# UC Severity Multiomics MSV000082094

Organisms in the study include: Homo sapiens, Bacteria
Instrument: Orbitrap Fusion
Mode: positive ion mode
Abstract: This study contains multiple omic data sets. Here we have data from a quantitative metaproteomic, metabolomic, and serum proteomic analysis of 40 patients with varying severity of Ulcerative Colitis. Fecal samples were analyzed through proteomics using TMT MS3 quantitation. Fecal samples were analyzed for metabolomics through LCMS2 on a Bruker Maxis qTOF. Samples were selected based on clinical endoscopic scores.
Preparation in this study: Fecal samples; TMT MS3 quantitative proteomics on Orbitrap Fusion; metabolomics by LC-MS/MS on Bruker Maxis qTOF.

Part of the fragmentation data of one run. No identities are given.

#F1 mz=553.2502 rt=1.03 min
<166.0840, 121>
<168.0253, 107>
<168.0757, 59>
<193.0894, 62>
<204.0175, 71>
<208.0026, 76>
<258.0984, 59>
<292.1141, 253>
<307.1289, 81>
<310.1250, 999>
<311.1234, 99>
<323.1318, 58>
<328.1311, 86>
<477.2375, 71>

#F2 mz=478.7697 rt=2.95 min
<116.0680, 140>
<129.1009, 340>
<136.0792, 123>
<171.1011, 143>
<173.1274, 140>
<217.1141, 999>
<218.1191, 184>
<226.1186, 502>
<229.1624, 118>
<279.1386, 129>
<325.1854, 216>
<359.1741, 129>
<412.2101, 228>
<477.2412, 124>

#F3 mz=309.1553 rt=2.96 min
<110.0719, 63>
<151.0369, 86>
<167.0697, 105>
<173.0531, 157>
<181.0485, 654>
<225.0741, 859>
<226.0802, 99>
<231.0633, 209>
<239.1507, 72>
<242.0581, 70>
<251.0910, 71>
<260.0672, 144>
<275.0896, 999>
<276.0925, 159>

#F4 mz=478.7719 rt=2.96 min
<116.0718, 133>
<129.1002, 291>
<187.1055, 98>
<198.1223, 120>
<201.1226, 178>
<217.1174, 999>
<226.1172, 261>
<228.1718, 186>
<279.1317, 165>
<300.1591, 92>
<325.1835, 199>
<345.1602, 99>
<394.1959, 89>
<477.2533, 171>

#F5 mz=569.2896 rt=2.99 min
<86.0976, 143>
<133.0635, 125>
<196.1325, 469>
<201.1240, 113>
<215.1349, 127>
<225.1205, 103>
<230.1140, 259>
<245.1825, 250>
<276.1364, 127>
<277.1887, 102>
<323.1964, 999>
<324.1970, 181>
<353.2058, 166>
<371.2145, 114>

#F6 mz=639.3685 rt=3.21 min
<102.0528, 69>
<126.0569, 151>
<129.1025, 74>
<169.0966, 136>
<199.1838, 106>
<213.1303, 72>
<217.1323, 79>
<227.1852, 105>
<244.0960, 70>
<245.1136, 568>
<246.1081, 74>
<279.0872, 116>
<342.1631, 999>
<343.1674, 201>

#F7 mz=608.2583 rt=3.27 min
<173.1290, 137>
<195.0775, 215>
<201.1235, 112>
<205.0570, 233>
<213.1244, 363>
<223.0710, 360>
<235.0665, 138>
<243.0996, 125>
<253.0832, 120>
<279.0904, 163>
<296.1964, 170>
<302.1509, 999>
<303.1556, 215>
<524.2040, 136>

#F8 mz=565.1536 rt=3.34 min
<307.0551, 294>
<325.0718, 470>
<337.0691, 282>
<349.0656, 684>
<361.0663, 444>
<379.0802, 999>
<391.0794, 818>
<397.0915, 422>
<409.0888, 590>
<427.1023, 576>
<433.0861, 268>
<469.1037, 370>
<493.1151, 280>
<511.1251, 294>

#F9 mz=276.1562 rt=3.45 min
<98.0617, 115>
<114.1036, 221>
<131.1302, 381>
<157.1084, 322>
<171.0434, 174>
<207.0811, 121>
<219.0794, 207>
<235.0752, 319>
<237.0912, 277>
<247.0755, 289>
<263.0700, 952>
<264.0733, 153>
<265.0859, 999>
<266.0884, 177>

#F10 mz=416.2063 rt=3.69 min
<107.0485, 149>
<120.0824, 98>
<121.0304, 154>
<124.0745, 104>
<129.1015, 104>
<138.0942, 120>
<147.0436, 89>
<157.1352, 98>
<165.0545, 999>
<207.0628, 687>
<239.0669, 142>
<251.0897, 196>
<357.1295, 311>
<358.1281, 88>

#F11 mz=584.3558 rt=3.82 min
<133.0857, 999>
<177.1075, 363>
<195.1209, 242>
<219.1212, 187>
<230.1597, 264>
<243.1233, 357>
<261.1341, 222>
<283.1732, 263>
<287.1445, 261>
<295.0938, 197>
<303.1639, 281>
<357.2093, 199>
<375.2033, 195>
<565.2289, 283>

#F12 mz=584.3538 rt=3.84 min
<89.0614, 393>
<133.0847, 999>
<177.1086, 350>
<180.1029, 219>
<195.1222, 228>
<199.0962, 247>
<229.1536, 186>
<239.1445, 482>
<243.1192, 221>
<283.1763, 177>
<287.1422, 211>
<295.1019, 375>
<327.1984, 353>
<565.2211, 234>

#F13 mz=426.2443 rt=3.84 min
<87.0426, 39>
<89.0593, 58>
<99.0427, 38>
<111.0430, 39>
<133.0872, 77>
<166.0852, 35>
<180.1004, 999>
<181.1017, 111>
<199.1776, 37>
<229.1543, 33>
<235.1039, 69>
<303.1705, 323>
<304.1741, 78>
<305.1690, 33>

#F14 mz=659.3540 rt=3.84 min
<137.0594, 65>
<180.1026, 55>
<228.0973, 117>
<229.1532, 999>
<230.1523, 116>
<231.1577, 59>
<246.1080, 162>
<263.1369, 70>
<288.1300, 82>
<305.1414, 69>
<315.1258, 158>
<333.1364, 152>
<376.2206, 90>
<659.3522, 90>

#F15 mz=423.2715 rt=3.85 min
<124.0735, 43>
<131.0656, 29>
<133.0828, 84>
<137.0596, 29>
<166.0854, 38>
<167.0702, 37>
<177.1077, 57>
<180.1005, 999>
<181.1031, 109>
<208.0952, 50>
<298.0916, 52>
<303.1679, 389>
<304.1682, 42>
<319.1674, 31>

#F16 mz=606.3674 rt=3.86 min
<133.0855, 717>
<175.0903, 187>
<177.1108, 999>
<178.1125, 208>
<195.1221, 395>
<199.0954, 256>
<239.1484, 399>
<243.1185, 254>
<261.1299, 189>
<283.1735, 388>
<287.1495, 384>
<327.1992, 279>
<331.1811, 256>
<415.2611, 210>

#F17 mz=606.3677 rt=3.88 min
<89.0598, 401>
<111.0436, 190>
<133.0842, 999>
<177.1103, 612>
<195.1221, 257>
<199.1005, 275>
<239.1515, 237>
<261.1306, 224>
<283.1718, 196>
<287.1447, 303>
<327.1973, 274>
<375.2047, 263>
<393.2027, 222>
<437.2425, 200>

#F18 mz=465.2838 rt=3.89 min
<120.0824, 108>
<133.0862, 328>
<137.0579, 108>
<155.0697, 94>
<157.1068, 496>
<175.0804, 151>
<177.1096, 243>
<217.1041, 106>
<218.1304, 132>
<267.1009, 336>
<295.0948, 999>
<313.1066, 313>
<321.0726, 339>
<451.1915, 250>

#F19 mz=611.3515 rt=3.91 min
<89.0610, 290>
<133.0849, 999>
<155.0682, 210>
<177.1136, 576>
<199.0930, 147>
<201.1128, 152>
<229.1544, 154>
<243.1189, 263>
<261.1280, 229>
<283.1696, 256>
<305.1565, 190>
<331.1729, 234>
<375.2022, 257>
<393.2104, 282>

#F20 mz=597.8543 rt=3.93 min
<89.0591, 324>
<113.0572, 228>
<133.0852, 999>
<151.0923, 235>
<155.0687, 221>
<177.1094, 868>
<195.1208, 361>
<199.0975, 300>
<221.1352, 226>
<239.1440, 216>
<243.1194, 209>
<283.1681, 403>
<287.1449, 282>
<331.1713, 270>

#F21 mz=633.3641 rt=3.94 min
<89.0602, 393>
<133.0842, 999>
<175.0951, 235>
<177.1113, 754>
<199.0933, 241>
<239.1470, 298>
<243.1176, 197>
<261.1275, 192>
<305.1569, 206>
<349.1773, 197>
<371.2262, 206>
<393.2037, 235>
<437.2293, 233>
<481.2554, 205>

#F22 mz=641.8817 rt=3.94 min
<89.0592, 236>
<133.0847, 999>
<155.0658, 144>
<175.0954, 184>
<177.1109, 608>
<195.1187, 259>
<221.1400, 142>
<239.1472, 313>
<243.1172, 319>
<283.1762, 217>
<287.1496, 294>
<327.1971, 280>
<331.1680, 153>
<371.2249, 230>

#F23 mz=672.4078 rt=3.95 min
<89.0586, 185>
<133.0850, 999>
<177.1111, 394>
<195.1215, 142>
<221.1391, 129>
<239.1463, 219>
<261.1339, 135>
<283.1691, 256>
<287.1471, 116>
<305.1597, 116>
<327.2027, 190>
<331.1731, 135>
<371.2220, 175>
<419.2256, 127>

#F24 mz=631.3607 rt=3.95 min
<89.0600, 181>
<133.0854, 999>
<177.1103, 639>
<195.1204, 198>
<199.0950, 176>
<239.1471, 226>
<243.1212, 164>
<261.1267, 166>
<283.1748, 195>
<287.1474, 257>
<305.1542, 136>
<327.1999, 232>
<331.1714, 192>
<437.2348, 137>

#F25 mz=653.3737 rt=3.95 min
<89.0599, 297>
<133.0854, 999>
<177.1104, 772>
<195.1188, 281>
<221.1370, 247>
<239.1465, 341>
<243.1203, 220>
<261.1284, 221>
<283.1734, 341>
<287.1486, 347>
<305.1544, 200>
<327.1998, 250>
<331.1725, 247>
<347.0732, 217>

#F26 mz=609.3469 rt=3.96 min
<89.0607, 200>
<131.0691, 135>
<133.0842, 999>
<177.1091, 677>
<195.1201, 242>
<199.0955, 249>
<217.1041, 135>
<221.1351, 149>
<239.1473, 313>
<243.1197, 224>
<283.1707, 257>
<287.1483, 195>
<331.1748, 150>
<607.3093, 145>

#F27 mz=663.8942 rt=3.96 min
<131.0701, 170>
<133.0854, 999>
<155.0704, 196>
<177.1109, 724>
<178.1119, 188>
<199.0933, 240>
<221.1373, 208>
<239.1470, 234>
<283.1707, 296>
<287.1470, 274>
<305.1526, 200>
<327.2002, 322>
<331.1725, 240>
<371.2300, 241>

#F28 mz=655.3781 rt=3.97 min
<133.0853, 999>
<155.0695, 289>
<175.0970, 180>
<177.1107, 741>
<199.0947, 195>
<229.1491, 215>
<239.1473, 234>
<261.1294, 234>
<287.1440, 209>
<305.1526, 215>
<331.1708, 244>
<349.1768, 188>
<375.2015, 309>
<437.2316, 224>

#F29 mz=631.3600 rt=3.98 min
<89.0609, 189>
<133.0857, 999>
<155.0679, 196>
<177.1118, 728>
<195.1207, 160>
<199.0964, 198>
<221.1390, 155>
<239.1480, 328>
<243.1243, 264>
<283.1727, 289>
<287.1466, 345>
<327.2010, 230>
<331.1730, 160>
<371.2274, 211>

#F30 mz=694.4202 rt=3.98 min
<89.0592, 378>
<133.0860, 999>
<177.1134, 696>
<199.0936, 208>
<219.1198, 176>
<221.1371, 183>
<239.1485, 387>
<261.1284, 198>
<283.1721, 338>
<287.1453, 350>
<327.1995, 576>
<331.1765, 283>
<371.2273, 295>
<415.2487, 189>

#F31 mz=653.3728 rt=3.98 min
<89.0594, 142>
<133.0857, 999>
<177.1108, 552>
<195.1217, 144>
<221.1359, 131>
<239.1481, 190>
<243.1221, 211>
<283.1734, 166>
<287.1481, 229>
<305.1573, 125>
<327.1999, 139>
<331.1723, 164>
<347.0755, 211>
<393.2089, 126>

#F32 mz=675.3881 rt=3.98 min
<89.0607, 255>
<133.0865, 999>
<155.0710, 188>
<177.1111, 723>
<195.1211, 306>
<221.1353, 173>
<239.1465, 248>
<283.1700, 230>
<287.1465, 166>
<327.2002, 265>
<331.1714, 227>
<349.1820, 178>
<371.2255, 200>
<375.1990, 163>

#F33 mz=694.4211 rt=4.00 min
<89.0610, 258>
<133.0854, 999>
<177.1125, 773>
<221.1373, 284>
<239.1467, 359>
<243.1217, 223>
<283.1737, 274>
<287.1497, 226>
<327.2001, 327>
<331.1753, 211>
<371.2254, 232>
<375.1982, 220>
<415.2529, 210>
<437.2288, 222>

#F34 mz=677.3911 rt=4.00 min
<89.0591, 228>
<133.0866, 999>
<155.0680, 215>
<177.1121, 620>
<221.1357, 204>
<261.1292, 195>
<265.1624, 209>
<283.1731, 323>
<287.1440, 264>
<327.1972, 208>
<331.1750, 190>
<349.1862, 186>
<371.2284, 198>
<375.1949, 206>

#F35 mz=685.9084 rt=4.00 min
<131.0692, 172>
<133.0851, 999>
<175.0949, 236>
<177.1124, 523>
<195.1180, 213>
<199.0961, 169>
<239.1482, 246>
<243.1217, 178>
<283.1748, 248>
<284.1638, 175>
<287.1493, 191>
<327.1991, 230>
<331.1640, 138>
<375.1974, 246>

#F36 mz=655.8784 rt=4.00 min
<89.0595, 398>
<133.0866, 999>
<177.1134, 948>
<221.1388, 305>
<239.1515, 270>
<243.1217, 266>
<261.1295, 254>
<283.1761, 221>
<287.1478, 254>
<305.1584, 419>
<327.2008, 253>
<331.1744, 387>
<347.0786, 514>
<393.2121, 221>

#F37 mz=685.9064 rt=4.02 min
<87.0458, 194>
<89.0610, 268>
<133.0846, 954>
<155.0673, 190>
<175.1015, 168>
<177.1115, 999>
<195.1241, 213>
<221.1364, 318>
<239.1501, 187>
<243.1194, 256>
<283.1735, 451>
<287.1442, 424>
<331.1732, 178>
<419.2177, 146>

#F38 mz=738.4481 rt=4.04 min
<89.0596, 130>
<133.0863, 999>
<155.0697, 128>
<177.1103, 698>
<221.1371, 337>
<239.1470, 251>
<283.1728, 293>
<287.1507, 145>
<305.1551, 171>
<327.2029, 240>
<331.1719, 126>
<349.1818, 147>
<371.2247, 237>
<481.2596, 141>

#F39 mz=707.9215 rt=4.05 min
<133.0851, 853>
<177.1108, 999>
<195.1205, 264>
<199.0945, 233>
<221.1354, 249>
<239.1445, 174>
<243.1224, 167>
<261.1269, 230>
<287.1447, 226>
<327.1976, 270>
<331.1724, 155>
<371.2233, 170>
<415.2503, 201>
<419.2251, 172>

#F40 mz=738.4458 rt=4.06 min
<89.0597, 233>
<133.0851, 999>
<175.0939, 106>
<177.1110, 721>
<221.1352, 220>
<239.1476, 198>
<283.1721, 214>
<287.1448, 104>
<327.2001, 203>
<331.1738, 131>
<349.1821, 121>
<371.2250, 154>
<375.2000, 161>
<415.2472, 117>

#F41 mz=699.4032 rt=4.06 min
<89.0609, 238>
<133.0854, 999>
<177.1106, 761>
<195.1221, 145>
<221.1368, 282>
<239.1469, 261>
<243.1218, 155>
<283.1729, 191>
<327.1986, 149>
<331.1716, 152>
<349.1811, 145>
<393.2052, 158>
<437.2305, 173>
<481.2558, 147>

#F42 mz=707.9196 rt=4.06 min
<89.0599, 166>
<133.0853, 999>
<177.1092, 827>
<195.1203, 280>
<199.0949, 154>
<221.1366, 376>
<239.1473, 318>
<243.1203, 178>
<283.1742, 481>
<287.1464, 248>
<327.1971, 214>
<331.1704, 173>
<415.2487, 186>
<419.2227, 171>

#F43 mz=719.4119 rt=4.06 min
<89.0592, 183>
<133.0859, 999>
<177.1114, 710>
<221.1351, 188>
<239.1468, 206>
<243.1227, 146>
<283.1736, 243>
<287.1464, 171>
<327.2014, 203>
<331.1719, 167>
<349.1834, 203>
<371.2235, 193>
<375.1996, 153>
<419.2204, 170>

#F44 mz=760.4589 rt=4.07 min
<89.0596, 170>
<133.0847, 999>
<177.1109, 673>
<178.1124, 117>
<199.0932, 121>
<221.1368, 374>
<239.1474, 190>
<265.1643, 135>
<283.1723, 306>
<287.1465, 110>
<305.1591, 142>
<327.1998, 209>
<371.2296, 209>
<375.1994, 160>

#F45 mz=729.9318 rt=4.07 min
<89.0590, 129>
<133.0849, 999>
<175.0948, 104>
<177.1116, 657>
<221.1384, 171>
<239.1492, 178>
<243.1174, 129>
<283.1736, 149>
<287.1471, 150>
<327.1982, 204>
<331.1707, 123>
<371.2251, 110>
<375.1971, 166>
<415.2487, 147>

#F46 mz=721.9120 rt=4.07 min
<89.0604, 136>
<133.0859, 999>
<177.1122, 605>
<243.1196, 188>
<261.1284, 128>
<283.1710, 216>
<305.1566, 193>
<327.2002, 120>
<331.1743, 151>
<349.1829, 180>
<375.1982, 143>
<393.2081, 215>
<437.2332, 140>
<481.2549, 145>

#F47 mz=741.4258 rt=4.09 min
<89.0578, 123>
<133.0844, 999>
<177.1103, 749>
<195.1212, 125>
<221.1355, 269>
<239.1459, 158>
<243.1208, 161>
<283.1726, 270>
<287.1490, 184>
<305.1532, 121>
<327.1971, 203>
<331.1716, 152>
<375.1961, 130>
<419.2196, 130>

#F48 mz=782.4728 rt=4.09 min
<89.0610, 123>
<133.0855, 999>
<177.1122, 764>
<221.1387, 228>
<239.1467, 146>
<265.1623, 119>
<283.1745, 352>
<287.1524, 122>
<327.2017, 204>
<331.1750, 276>
<349.1838, 114>
<375.2015, 128>
<419.2223, 125>
<507.2719, 131>

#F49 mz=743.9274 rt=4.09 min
<89.0585, 205>
<133.0847, 999>
<177.1103, 721>
<221.1365, 255>
<239.1446, 153>
<243.1167, 153>
<261.1306, 198>
<287.1441, 200>
<305.1548, 237>
<327.1999, 133>
<331.1727, 146>
<349.1811, 223>
<415.2493, 155>
<437.2339, 180>

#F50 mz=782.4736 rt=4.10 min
<89.0584, 186>
<131.0701, 111>
<133.0846, 999>
<175.0958, 159>
<177.1108, 613>
<221.1362, 270>
<239.1463, 196>
<243.1230, 101>
<283.1715, 195>
<327.1942, 182>
<331.1739, 151>
<371.2209, 141>
<375.2006, 120>
<419.2222, 186>

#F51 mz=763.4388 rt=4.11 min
<89.0599, 184>
<133.0855, 999>
<175.0969, 108>
<177.1105, 646>
<221.1375, 307>
<239.1464, 139>
<243.1201, 118>
<283.1726, 272>
<287.1484, 166>
<327.1985, 163>
<331.1713, 126>
<371.2275, 240>
<375.2022, 160>
<415.2510, 107>

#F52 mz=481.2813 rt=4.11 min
<89.0595, 179>
<95.0509, 102>
<111.0428, 92>
<133.0856, 999>
<137.0592, 109>
<177.1107, 289>
<180.1053, 115>
<181.0876, 103>
<199.0958, 95>
<211.1312, 93>
<239.1485, 90>
<243.1233, 178>
<348.1438, 97>
<466.2904, 391>

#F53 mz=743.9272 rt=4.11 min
<89.0604, 259>
<133.0843, 999>
<175.0962, 129>
<177.1117, 592>
<199.0950, 132>
<221.1352, 310>
<239.1474, 150>
<283.1735, 277>
<287.1461, 151>
<305.1493, 207>
<327.1983, 146>
<371.2228, 163>
<393.2080, 187>
<437.2352, 132>

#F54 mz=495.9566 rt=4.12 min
<89.0596, 442>
<109.0280, 85>
<133.0851, 999>
<137.0583, 96>
<155.0695, 151>
<177.1104, 520>
<178.1113, 134>
<184.0736, 88>
<199.0921, 112>
<239.1501, 85>
<283.1744, 160>
<327.2003, 141>
<371.2200, 113>
<437.2342, 91>

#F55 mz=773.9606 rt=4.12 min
<89.0591, 173>
<133.0846, 999>
<134.0890, 228>
<175.0956, 281>
<177.1111, 976>
<221.1385, 443>
<243.1186, 151>
<283.1682, 222>
<287.1566, 156>
<331.1728, 158>
<371.2234, 236>
<375.1975, 295>
<415.2554, 223>
<419.2298, 171>

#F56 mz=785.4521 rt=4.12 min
<89.0597, 147>
<133.0855, 999>
<177.1112, 696>
<221.1364, 244>
<239.1469, 199>
<283.1734, 225>
<287.1503, 167>
<327.1974, 271>
<331.1695, 151>
<349.1819, 177>
<371.2281, 219>
<393.2097, 186>
<415.2477, 143>
<459.2792, 144>

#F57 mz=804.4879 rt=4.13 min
<89.0598, 218>
<133.0856, 999>
<177.1106, 649>
<221.1365, 171>
<239.1463, 127>
<243.1212, 113>
<283.1734, 199>
<287.1449, 135>
<327.1975, 147>
<331.1694, 106>
<371.2256, 232>
<375.2012, 113>
<415.2516, 218>
<419.2273, 120>

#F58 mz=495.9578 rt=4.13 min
<89.0608, 236>
<104.1081, 92>
<113.0595, 119>
<129.1005, 92>
<133.0858, 999>
<177.1097, 522>
<180.0981, 130>
<184.0722, 229>
<195.1199, 133>
<201.1203, 94>
<239.1466, 179>
<265.1639, 99>
<283.1728, 91>
<287.1357, 90>

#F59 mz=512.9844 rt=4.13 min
<87.0450, 130>
<89.0601, 348>
<133.0856, 999>
<155.0709, 192>
<177.1110, 655>
<195.1207, 136>
<221.1358, 139>
<239.1460, 207>
<243.1240, 120>
<283.1754, 121>
<287.1467, 122>
<327.1960, 180>
<437.2324, 142>
<481.2630, 126>

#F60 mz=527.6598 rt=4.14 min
<89.0607, 123>
<133.0858, 999>
<155.0693, 150>
<175.0973, 129>
<177.1107, 609>
<195.1222, 176>
<221.1387, 161>
<239.1494, 132>
<283.1714, 175>
<287.1432, 105>
<327.1978, 151>
<437.2321, 113>
<481.2632, 155>
<525.2880, 195>
